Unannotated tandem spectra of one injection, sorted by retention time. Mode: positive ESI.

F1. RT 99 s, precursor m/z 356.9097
# main peaks [> 15 %]
90.9772; 220.9345; 288.9219

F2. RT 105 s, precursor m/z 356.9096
# main peaks [> 15 %]
90.9772; 220.9347; 288.9222

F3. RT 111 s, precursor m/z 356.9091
# main peaks [> 15 %]
90.9772; 220.9346; 288.9221
# other peaks [≤ 15 %]
313.8260

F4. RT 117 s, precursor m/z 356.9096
# main peaks [> 15 %]
90.9772; 220.9346; 288.9219
# other peaks [≤ 15 %]
288.9532; 313.7858

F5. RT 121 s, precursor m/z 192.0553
# main peaks [> 15 %]
151.0292; 167.0240; 169.0397
# other peaks [≤ 15 %]
87.0923; 105.9632; 123.9646; 128.0194; 146.9806; 149.0135; 179.0352

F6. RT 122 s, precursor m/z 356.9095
# main peaks [> 15 %]
90.9772; 220.9345; 288.9219

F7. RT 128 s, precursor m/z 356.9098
# main peaks [> 15 %]
90.9772; 220.9345; 288.9217
# other peaks [≤ 15 %]
313.8185

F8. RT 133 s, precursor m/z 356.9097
# main peaks [> 15 %]
90.9772; 220.9347; 288.9219

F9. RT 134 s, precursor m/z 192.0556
# main peaks [> 15 %]
123.9646; 151.0292; 167.0242; 169.0398
# other peaks [≤ 15 %]
87.0923; 105.9635; 106.9667; 128.0195; 149.0136; 179.0353

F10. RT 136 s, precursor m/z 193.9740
# main peaks [> 15 %]
108.9615; 153.0274; 169.0224; 170.9734; 171.0380
# other peaks [≤ 15 %]
111.9689; 135.0440; 141.9705; 142.9783; 151.0116

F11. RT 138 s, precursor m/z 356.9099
# main peaks [> 15 %]
90.9772; 220.9346; 288.9222
# other peaks [≤ 15 %]
313.7932

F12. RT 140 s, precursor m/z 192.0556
# main peaks [> 15 %]
123.9647; 151.0292; 167.0240; 169.0398
# other peaks [≤ 15 %]
87.0924; 105.9632; 128.0195; 149.0136; 179.0353; 192.0559

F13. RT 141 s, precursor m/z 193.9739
# main peaks [> 15 %]
108.9616; 153.0274; 169.0222; 170.9734; 171.0380
# other peaks [≤ 15 %]
111.9687; 135.0443; 141.9703; 142.9784; 151.0118

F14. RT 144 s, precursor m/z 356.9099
# main peaks [> 15 %]
90.9772; 220.9346; 288.9221

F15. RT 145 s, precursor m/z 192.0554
# main peaks [> 15 %]
151.0291; 167.0240; 169.0397
# other peaks [≤ 15 %]
87.0922; 105.9632; 123.9646; 128.0195; 149.0136; 153.0081; 179.0354

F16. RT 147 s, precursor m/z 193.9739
# main peaks [> 15 %]
108.9614; 153.0273; 169.0226; 170.9736; 171.0379
# other peaks [≤ 15 %]
111.9687; 135.0443; 141.9705; 151.0116; 181.0334

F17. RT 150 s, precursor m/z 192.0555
# main peaks [> 15 %]
151.0292; 167.0240; 169.0398
# other peaks [≤ 15 %]
87.0923; 105.9637; 106.9669; 123.9647; 128.0195; 149.0136; 179.0353

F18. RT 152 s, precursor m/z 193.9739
# main peaks [> 15 %]
108.9613; 153.0273; 169.0221; 170.9732; 171.0379
# other peaks [≤ 15 %]
111.9687; 135.0443; 141.9705; 151.0118; 181.0336

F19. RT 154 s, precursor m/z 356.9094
# main peaks [> 15 %]
90.9772; 220.9346; 288.9220
# other peaks [≤ 15 %]
287.8852

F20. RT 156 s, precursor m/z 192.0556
# main peaks [> 15 %]
151.0292; 167.0242; 169.0398
# other peaks [≤ 15 %]
87.0922; 105.9632; 123.9647; 128.0197; 149.0136; 179.0352; 192.0561

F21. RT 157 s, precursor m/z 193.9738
# main peaks [> 15 %]
108.9614; 111.9688; 153.0273; 169.0222; 170.9734; 171.0379
# other peaks [≤ 15 %]
135.0439; 141.9703; 151.0119; 181.0337

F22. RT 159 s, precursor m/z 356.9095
# main peaks [> 15 %]
90.9772; 220.9346; 288.9221
# other peaks [≤ 15 %]
287.8857; 313.7580

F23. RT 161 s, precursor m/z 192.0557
# main peaks [> 15 %]
151.0292; 167.0242; 169.0398
# other peaks [≤ 15 %]
87.0922; 105.9635; 106.9668; 123.9646; 128.0195; 149.0138; 179.0353

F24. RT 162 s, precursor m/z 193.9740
# main peaks [> 15 %]
108.9614; 111.9687; 153.0274; 169.0222; 170.9733; 171.0379
# other peaks [≤ 15 %]
129.9792; 135.0444; 141.9705; 151.0116

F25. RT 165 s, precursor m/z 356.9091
# main peaks [> 15 %]
90.9772; 220.9346; 288.9221
# other peaks [≤ 15 %]
287.8838; 313.7655

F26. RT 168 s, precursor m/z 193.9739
# main peaks [> 15 %]
108.9614; 111.9687; 153.0274; 169.0225; 170.9732; 171.0379
# other peaks [≤ 15 %]
129.9792; 135.0441; 141.9705; 151.0118

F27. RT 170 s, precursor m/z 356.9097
# main peaks [> 15 %]
90.9772; 220.9346; 288.9221
# other peaks [≤ 15 %]
287.8842; 313.7754

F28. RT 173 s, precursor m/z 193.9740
# main peaks [> 15 %]
108.9614; 111.9688; 153.0274; 169.0222; 170.9729; 171.0379
# other peaks [≤ 15 %]
135.0443; 141.9707; 151.0116; 181.0336

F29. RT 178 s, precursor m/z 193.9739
# main peaks [> 15 %]
108.9615; 111.9687; 153.0273; 169.0224; 170.9732; 171.0379
# other peaks [≤ 15 %]
135.0442; 141.9704; 142.9782; 151.0118

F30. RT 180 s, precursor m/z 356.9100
# main peaks [> 15 %]
90.9772; 220.9347; 288.9220

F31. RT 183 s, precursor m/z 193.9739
# main peaks [> 15 %]
108.9615; 111.9688; 153.0274; 169.0224; 170.9734; 171.0380
# other peaks [≤ 15 %]
129.9790; 135.0443; 141.9709; 151.0116

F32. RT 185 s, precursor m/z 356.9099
# main peaks [> 15 %]
90.9772; 220.9346; 288.9221
# other peaks [≤ 15 %]
313.7208

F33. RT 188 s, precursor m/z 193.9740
# main peaks [> 15 %]
108.9615; 111.9687; 153.0274; 169.0220; 170.9735; 171.0379
# other peaks [≤ 15 %]
129.9791; 135.0443; 141.9706; 151.0116

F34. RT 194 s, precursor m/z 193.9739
# main peaks [> 15 %]
108.9615; 111.9687; 153.0274; 169.0224; 170.9739; 171.0380
# other peaks [≤ 15 %]
129.9791; 135.0440; 141.9706; 151.0119

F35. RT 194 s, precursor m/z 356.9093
# main peaks [> 15 %]
90.9772; 220.9346; 288.9218

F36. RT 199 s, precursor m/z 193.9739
# main peaks [> 15 %]
108.9615; 111.9688; 151.0117; 153.0273; 169.0223; 170.9734; 171.0379
# other peaks [≤ 15 %]
129.9791; 135.0443; 141.9704

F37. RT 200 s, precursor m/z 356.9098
# main peaks [> 15 %]
90.9772; 220.9348; 288.9221
# other peaks [≤ 15 %]
287.8850

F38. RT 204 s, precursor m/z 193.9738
# main peaks [> 15 %]
108.9614; 111.9687; 153.0274; 169.0223; 170.9738; 171.0379
# other peaks [≤ 15 %]
129.9790; 135.0441; 141.9704; 151.0114

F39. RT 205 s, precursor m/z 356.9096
# main peaks [> 15 %]
90.9773; 220.9347; 288.9222
# other peaks [≤ 15 %]
287.8849

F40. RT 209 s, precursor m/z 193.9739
# main peaks [> 15 %]
108.9617; 111.9688; 153.0275; 169.0224; 170.9734; 171.0380
# other peaks [≤ 15 %]
129.9790; 135.0440; 141.9707; 151.0118

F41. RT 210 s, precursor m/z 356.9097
# main peaks [> 15 %]
90.9772; 220.9347; 288.9222
# other peaks [≤ 15 %]
287.8849

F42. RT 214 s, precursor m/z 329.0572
# main peaks [> 15 %]
288.0306; 306.0412
# other peaks [≤ 15 %]
91.0548; 208.8834; 226.8940; 254.8887; 264.8727; 282.8836; 304.0258; 329.0575

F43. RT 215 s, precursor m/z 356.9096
# main peaks [> 15 %]
90.9773; 220.9347; 288.9223
# other peaks [≤ 15 %]
287.8847

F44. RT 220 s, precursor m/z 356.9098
# main peaks [> 15 %]
90.9773; 220.9346; 288.9221
# other peaks [≤ 15 %]
287.8862

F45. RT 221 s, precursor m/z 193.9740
# main peaks [> 15 %]
108.9614; 111.9687; 129.9792; 153.0274; 169.0224; 170.9733; 171.0379
# other peaks [≤ 15 %]
141.9703; 151.0116; 170.9589

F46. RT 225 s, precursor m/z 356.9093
# main peaks [> 15 %]
90.9772; 220.9347; 288.9218

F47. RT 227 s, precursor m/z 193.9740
# main peaks [> 15 %]
108.9614; 111.9687; 129.9792; 153.0273; 169.0225; 170.9733; 171.0380
# other peaks [≤ 15 %]
135.0441; 141.9707; 151.0118

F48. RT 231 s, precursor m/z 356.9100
# main peaks [> 15 %]
90.9772; 220.9346; 288.9221
# other peaks [≤ 15 %]
287.8856; 313.7292

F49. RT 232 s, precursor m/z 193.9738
# main peaks [> 15 %]
108.9614; 111.9687; 153.0273; 169.0222; 170.9733; 171.0379
# other peaks [≤ 15 %]
129.9788; 135.0444; 141.9706; 151.0118

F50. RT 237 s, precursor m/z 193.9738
# main peaks [> 15 %]
108.9614; 111.9688; 129.9789; 153.0274; 169.0226; 170.9734; 171.0379
# other peaks [≤ 15 %]
135.0442; 141.9705; 151.0117

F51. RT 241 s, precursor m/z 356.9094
# main peaks [> 15 %]
90.9772; 220.9346; 288.9221

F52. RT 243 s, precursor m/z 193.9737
# main peaks [> 15 %]
108.9616; 111.9688; 153.0274; 169.0222; 170.9734; 171.0380
# other peaks [≤ 15 %]
129.9791; 135.0443; 141.9703; 151.0118

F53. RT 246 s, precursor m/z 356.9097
# main peaks [> 15 %]
90.9772; 220.9346; 288.9222

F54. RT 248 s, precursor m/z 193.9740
# main peaks [> 15 %]
108.9615; 111.9687; 129.9791; 153.0273; 169.0223; 170.9733; 171.0379
# other peaks [≤ 15 %]
135.0444; 141.9707; 151.0116

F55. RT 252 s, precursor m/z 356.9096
# main peaks [> 15 %]
90.9772; 220.9346; 288.9221

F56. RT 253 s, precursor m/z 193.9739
# main peaks [> 15 %]
108.9614; 111.9687; 129.9790; 135.0441; 153.0274; 169.0222; 170.9733; 171.0379
# other peaks [≤ 15 %]
141.9704; 170.9589

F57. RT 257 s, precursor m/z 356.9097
# main peaks [> 15 %]
90.9772; 220.9347; 288.9221

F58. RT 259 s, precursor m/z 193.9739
# main peaks [> 15 %]
108.9614; 111.9687; 135.0442; 153.0274; 169.0225; 170.9733; 171.0380
# other peaks [≤ 15 %]
129.9792; 151.0116; 170.9589

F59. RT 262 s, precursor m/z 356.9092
# main peaks [> 15 %]
90.9772; 220.9346; 288.9219
# other peaks [≤ 15 %]
313.7157

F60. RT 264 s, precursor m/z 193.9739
# main peaks [> 15 %]
108.9615; 111.9687; 129.9792; 135.0441; 153.0273; 169.0225; 170.9733; 171.0378
# other peaks [≤ 15 %]
141.9702; 151.0116

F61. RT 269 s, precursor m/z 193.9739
# main peaks [> 15 %]
108.9616; 111.9688; 129.9793; 135.0441; 153.0274; 169.0223; 170.9734; 171.0379
# other peaks [≤ 15 %]
141.9707; 151.0117

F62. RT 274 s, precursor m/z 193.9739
# main peaks [> 15 %]
108.9615; 111.9687; 129.9791; 135.0443; 153.0273; 169.0222; 170.9734; 171.0379
# other peaks [≤ 15 %]
142.9785; 151.0118

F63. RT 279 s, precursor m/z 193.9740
# main peaks [> 15 %]
108.9615; 111.9687; 129.9790; 135.0444; 153.0274; 169.0221; 170.9734; 171.0379
# other peaks [≤ 15 %]
141.9705; 170.9587

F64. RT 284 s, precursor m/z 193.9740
# main peaks [> 15 %]
108.9615; 111.9687; 129.9792; 135.0440; 153.0274; 169.0223; 170.9739; 171.0379
# other peaks [≤ 15 %]
130.0169; 141.9704

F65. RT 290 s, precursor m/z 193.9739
# main peaks [> 15 %]
108.9615; 111.9687; 129.9790; 135.0442; 153.0273; 169.0222; 170.9734; 171.0378
# other peaks [≤ 15 %]
141.9704; 151.0114

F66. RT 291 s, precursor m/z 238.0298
# main peaks [> 15 %]
238.0297
# other peaks [≤ 15 %]
86.0363; 89.1143; 134.9044; 135.1171; 179.1061; 197.1170; 214.9153

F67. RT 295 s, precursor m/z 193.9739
# main peaks [> 15 %]
108.9613; 111.9688; 129.9792; 135.0443; 141.9706; 153.0273; 169.0221; 170.9733; 171.0380
# other peaks [≤ 15 %]
170.9591

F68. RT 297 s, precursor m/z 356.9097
# main peaks [> 15 %]
90.9772; 220.9347; 288.9220

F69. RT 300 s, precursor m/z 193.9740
# main peaks [> 15 %]
108.9614; 111.9687; 129.9792; 135.0442; 141.9705; 153.0273; 169.0222; 170.9734; 171.0379
# other peaks [≤ 15 %]
130.0168

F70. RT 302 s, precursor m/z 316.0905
# main peaks [> 15 %]
275.0629; 293.0740; 316.0901
# other peaks [≤ 15 %]
130.9666; 148.9772; 208.9803; 222.9956; 224.9752

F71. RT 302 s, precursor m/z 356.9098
# main peaks [> 15 %]
90.9772; 220.9346; 288.9221
# other peaks [≤ 15 %]
287.8838

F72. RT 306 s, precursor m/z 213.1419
# main peaks [> 15 %]
129.0481; 145.0429; 195.1313; 213.1419
# other peaks [≤ 15 %]
84.9604; 131.0272; 143.9967; 147.0221; 179.1000; 197.1106

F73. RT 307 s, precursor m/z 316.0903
# main peaks [> 15 %]
275.0630; 293.0742; 316.0904
# other peaks [≤ 15 %]
130.9667; 148.9773; 172.9700; 208.9804; 222.9962; 224.9752

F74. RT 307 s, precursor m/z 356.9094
# main peaks [> 15 %]
90.9772; 220.9347; 288.9222
# other peaks [≤ 15 %]
287.8874

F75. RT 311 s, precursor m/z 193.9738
# main peaks [> 15 %]
108.9613; 111.9687; 129.9792; 130.0172; 135.0441; 153.0273; 169.0221; 170.9588; 170.9733; 171.0379

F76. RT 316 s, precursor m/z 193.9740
# main peaks [> 15 %]
108.9614; 111.9687; 129.9792; 135.0443; 141.9703; 153.0274; 169.0223; 170.9734; 171.0379
# other peaks [≤ 15 %]
170.9586

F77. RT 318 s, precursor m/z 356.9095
# main peaks [> 15 %]
90.9772; 220.9347; 288.9223
# other peaks [≤ 15 %]
287.8845; 313.7357

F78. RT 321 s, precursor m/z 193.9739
# main peaks [> 15 %]
108.9616; 111.9687; 129.9792; 135.0444; 153.0274; 169.0223; 170.9734; 171.0379
# other peaks [≤ 15 %]
130.0171; 170.9589

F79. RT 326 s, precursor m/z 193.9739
# main peaks [> 15 %]
108.9614; 111.9687; 129.9790; 130.0168; 135.0440; 153.0273; 169.0220; 170.9739; 171.0379
# other peaks [≤ 15 %]
151.0116

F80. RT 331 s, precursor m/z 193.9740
# main peaks [> 15 %]
108.9615; 111.9688; 129.9792; 135.0442; 153.0274; 169.0223; 170.9735; 171.0379
# other peaks [≤ 15 %]
130.0170; 141.9707

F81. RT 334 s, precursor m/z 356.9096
# main peaks [> 15 %]
90.9772; 220.9347; 288.9220

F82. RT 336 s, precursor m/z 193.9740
# main peaks [> 15 %]
108.9613; 111.9687; 129.9790; 135.0440; 141.9705; 153.0273; 169.0228; 170.9597; 170.9738; 171.0378

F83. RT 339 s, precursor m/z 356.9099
# main peaks [> 15 %]
90.9772; 220.9346; 288.9220
# other peaks [≤ 15 %]
89.0605; 313.7170

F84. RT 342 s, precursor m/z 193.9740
# main peaks [> 15 %]
108.9615; 111.9687; 129.9791; 135.0442; 151.0119; 153.0274; 170.9733; 171.0379
# other peaks [≤ 15 %]
141.9707; 169.0226

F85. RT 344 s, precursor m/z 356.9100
# main peaks [> 15 %]
90.9772; 220.9346; 288.9222

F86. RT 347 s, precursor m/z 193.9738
# main peaks [> 15 %]
108.9616; 111.9687; 129.9792; 135.0443; 153.0273; 169.0223; 170.9583; 170.9733; 171.0379
# other peaks [≤ 15 %]
130.0169

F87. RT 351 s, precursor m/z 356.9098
# main peaks [> 15 %]
90.9772; 220.9347; 288.9223

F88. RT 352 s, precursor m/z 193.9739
# main peaks [> 15 %]
108.9615; 111.9688; 129.9791; 135.0443; 153.0273; 170.9735; 171.0379
# other peaks [≤ 15 %]
141.9703; 169.0220; 170.9586

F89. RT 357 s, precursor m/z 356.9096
# main peaks [> 15 %]
90.9772; 220.9345; 288.9218
# other peaks [≤ 15 %]
313.7465

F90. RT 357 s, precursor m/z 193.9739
# main peaks [> 15 %]
108.9615; 111.9687; 129.9791; 130.0170; 135.0445; 141.9702; 153.0272; 169.0223; 170.9737; 171.0379

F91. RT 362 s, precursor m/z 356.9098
# main peaks [> 15 %]
90.9772; 220.9346; 288.9221

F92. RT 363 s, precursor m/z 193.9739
# main peaks [> 15 %]
108.9615; 111.9687; 129.9792; 135.0441; 141.9705; 153.0272; 169.0221; 170.9588; 170.9734; 171.0379

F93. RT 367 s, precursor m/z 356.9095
# main peaks [> 15 %]
90.9772; 220.9346; 288.9221
# other peaks [≤ 15 %]
89.0603

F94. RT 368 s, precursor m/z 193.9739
# main peaks [> 15 %]
108.9614; 111.9687; 129.9790; 135.0443; 141.9704; 153.0273; 169.0218; 170.9597; 170.9738; 171.0379

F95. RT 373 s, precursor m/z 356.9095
# main peaks [> 15 %]
90.9772; 220.9346; 288.9220
# other peaks [≤ 15 %]
288.8902; 288.9537

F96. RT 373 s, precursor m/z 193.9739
# main peaks [> 15 %]
108.9613; 111.9687; 129.9791; 130.0168; 135.0443; 141.9704; 153.0273; 169.0222; 170.9734; 171.0379

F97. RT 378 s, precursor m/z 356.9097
# main peaks [> 15 %]
90.9772; 220.9345; 288.9220

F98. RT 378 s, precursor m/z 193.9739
# main peaks [> 15 %]
108.9614; 111.9687; 129.9791; 130.0170; 135.0440; 141.9707; 153.0273; 169.0225; 170.9734; 171.0379

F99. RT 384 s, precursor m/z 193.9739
# main peaks [> 15 %]
108.9614; 111.9687; 129.9791; 130.0169; 135.0441; 141.9705; 153.0273; 169.0220; 170.9734; 171.0380

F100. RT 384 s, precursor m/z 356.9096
# main peaks [> 15 %]
90.9772; 220.9346; 288.9220

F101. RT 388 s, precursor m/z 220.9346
# main peaks [> 15 %]
90.9772; 198.0186
# other peaks [≤ 15 %]
115.0546; 137.0602; 143.0493; 161.0961; 165.0548; 203.0856

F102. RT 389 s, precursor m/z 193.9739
# main peaks [> 15 %]
108.9617; 111.9688; 129.9791; 130.0169; 135.0445; 141.9706; 153.0274; 169.0225; 170.9733; 171.0379

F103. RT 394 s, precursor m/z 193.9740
# main peaks [> 15 %]
108.9614; 111.9688; 129.9791; 135.0442; 141.9703; 153.0274; 169.0221; 170.9586; 170.9734; 171.0380

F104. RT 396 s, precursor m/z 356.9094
# main peaks [> 15 %]
90.9772; 220.9345; 288.9221
# other peaks [≤ 15 %]
313.7130

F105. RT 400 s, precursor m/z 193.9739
# main peaks [> 15 %]
108.9613; 111.9687; 129.9791; 130.0166; 135.0445; 141.9706; 153.0272; 169.0223; 170.9733; 171.0378

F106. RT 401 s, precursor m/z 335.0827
# main peaks [> 15 %]
253.0167; 254.0246; 308.0718; 335.0825
# other peaks [≤ 15 %]
90.9772; 236.0135; 252.9751; 253.9978; 271.0265; 313.7250

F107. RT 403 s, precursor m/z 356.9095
# main peaks [> 15 %]
90.9772; 220.9346; 288.9216
# other peaks [≤ 15 %]
313.7033

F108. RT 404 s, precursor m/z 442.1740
# main peaks [> 15 %]
210.1852; 227.2120; 442.1738
# other peaks [≤ 15 %]
90.9770; 101.1045; 153.8235; 158.9653; 183.8364; 216.1385; 332.7334

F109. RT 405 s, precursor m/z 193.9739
# main peaks [> 15 %]
108.9615; 111.9687; 129.9790; 135.0441; 141.9704; 153.0273; 169.0222; 170.9590; 170.9734; 171.0379

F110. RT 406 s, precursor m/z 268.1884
# main peaks [> 15 %]
90.9772; 158.9640; 250.1778; 268.1881
# other peaks [≤ 15 %]
91.0854; 154.8132; 173.9898; 217.9095; 226.9530; 227.0783

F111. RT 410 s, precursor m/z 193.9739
# main peaks [> 15 %]
108.9614; 111.9687; 129.9793; 130.0167; 135.0442; 153.0273; 169.0220; 170.9590; 170.9734; 171.0380

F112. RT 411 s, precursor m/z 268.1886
# main peaks [> 15 %]
90.9772; 158.9641; 250.1777; 268.1883
# other peaks [≤ 15 %]
227.0798

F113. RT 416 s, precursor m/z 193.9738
# main peaks [> 15 %]
108.9616; 111.9687; 129.9792; 130.0170; 135.0441; 152.9480; 153.0273; 170.9587; 170.9734; 171.0379

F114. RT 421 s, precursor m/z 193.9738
# main peaks [> 15 %]
108.9615; 111.9687; 129.9792; 130.0168; 135.0442; 153.0272; 170.9585; 170.9733; 171.0378
# other peaks [≤ 15 %]
141.9701

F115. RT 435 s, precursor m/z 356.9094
# main peaks [> 15 %]
90.9772; 220.9346; 288.9218
# other peaks [≤ 15 %]
89.0604; 158.9641; 164.0704; 165.0747; 339.2267

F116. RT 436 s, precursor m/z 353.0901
# main peaks [> 15 %]
80.9485; 90.9772; 98.0365; 158.9647; 288.9274; 353.0894
# other peaks [≤ 15 %]
145.9775; 198.0539

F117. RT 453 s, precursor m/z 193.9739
# main peaks [> 15 %]
108.9614; 111.9687; 129.9790; 130.0166; 135.0441; 141.9703; 153.0272; 170.9590; 170.9735; 171.0379

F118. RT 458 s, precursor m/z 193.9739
# main peaks [> 15 %]
108.9614; 111.9687; 129.9791; 130.0170; 135.0444; 141.9707; 153.0272; 169.0224; 170.9735; 171.0379

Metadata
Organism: Mus musculus
Instrument: Q Exactive
Study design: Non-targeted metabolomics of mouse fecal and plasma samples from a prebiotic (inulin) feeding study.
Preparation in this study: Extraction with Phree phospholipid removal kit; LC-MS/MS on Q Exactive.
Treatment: inulin prebiotic
Extract: Phree phospholipid removal kit
Material: plasma
Dataset: Plasma and Fecal Samples
Repository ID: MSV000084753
